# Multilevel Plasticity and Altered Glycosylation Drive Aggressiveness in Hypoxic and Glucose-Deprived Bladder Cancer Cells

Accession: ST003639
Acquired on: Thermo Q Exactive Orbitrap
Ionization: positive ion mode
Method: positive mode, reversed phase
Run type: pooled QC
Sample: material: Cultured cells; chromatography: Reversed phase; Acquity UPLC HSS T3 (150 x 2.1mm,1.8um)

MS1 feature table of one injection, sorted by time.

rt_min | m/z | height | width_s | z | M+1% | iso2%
9.97 | 188.1433 | 5.0e4 | 20 | - | - | -
9.99 | 245.1358 | 1.3e5 | 39 | - | - | -
9.99 | 273.1670 | 1.3e5 | 57 | - | - | -
9.99 | 157.0835 | 6.0e4 | 7 | - | - | -
9.99 | 90.0919 | 5.4e4 | 18 | - | - | -
10.01 | 271.1877 | 2.1e5 | 57 | - | - | -
10.01 | 215.1252 | 1.1e5 | 84 | - | - | -
10.01 | 244.1906 | 6.9e4 | 7 | - | - | -
10.01 | 488.4522 | 4.3e4 | 5 | - | - | -
10.04 | 534.5032 | 1.8e5 | 151 | - | - | -
10.04 | 548.5195 | 9.4e4 | 143 | - | - | -
10.04 | 614.4805 | 6.5e4 | 8 | - | - | -
10.06 | 731.5394 | 1.4e5 | 86 | - | - | -
10.06 | 301.2371 | 1.2e5 | 16 | - | - | -
10.06 | 545.4923 | 4.7e4 | 12 | - | - | -
10.08 | 762.5888 | 8.2e4 | 102 | - | - | -
10.08 | 716.5565 | 7.8e4 | 100 | - | - | -
10.08 | 415.0423 | 7.5e4 | 7 | - | - | -
10.11 | 768.5866 | 1.6e5 | 292 | - | - | -
10.11 | 136.0169 | 1.3e5 | 12 | - | - | -
10.11 | 550.5357 | 6.4e4 | 87 | - | - | -
10.11 | 306.2424 | 5.5e4 | 41 | - | - | -
10.11 | 259.1903 | 4.2e4 | 5 | - | - | -
10.13 | 200.1645 | 2.7e5 | 8 | - | - | -
10.13 | 216.1594 | 1.0e5 | 5 | - | - | -
10.13 | 150.0913 | 7.7e4 | 115 | - | - | -
10.13 | 181.1222 | 5.7e4 | 15 | - | - | -
10.13 | 170.1539 | 5.7e4 | 26 | - | - | -
10.13 | 767.5744 | 5.6e4 | 22 | - | - | -
10.15 | 835.6010 | 8.2e4 | 104 | - | - | -
10.17 | 440.4247 | 2.7e5 | 276 | - | - | -
10.17 | 769.5905 | 8.2e4 | 110 | - | - | -
10.17 | 283.2629 | 6.7e4 | 45 | - | - | -
10.20 | 746.5668 | 2.1e5 | 217 | 1 | 48 | -
10.22 | 742.5721 | 5.8e4 | 75 | - | - | -
10.22 | 525.4520 | 4.3e4 | 30 | - | - | -
10.24 | 580.4925 | 9.6e4 | 37 | - | - | -
10.26 | 159.1573 | 5.4e4 | 53 | - | - | -
10.33 | 289.2734 | 8.3e4 | 5 | - | - | -
10.35 | 170.1732 | 5.9e4 | 35 | - | - | -
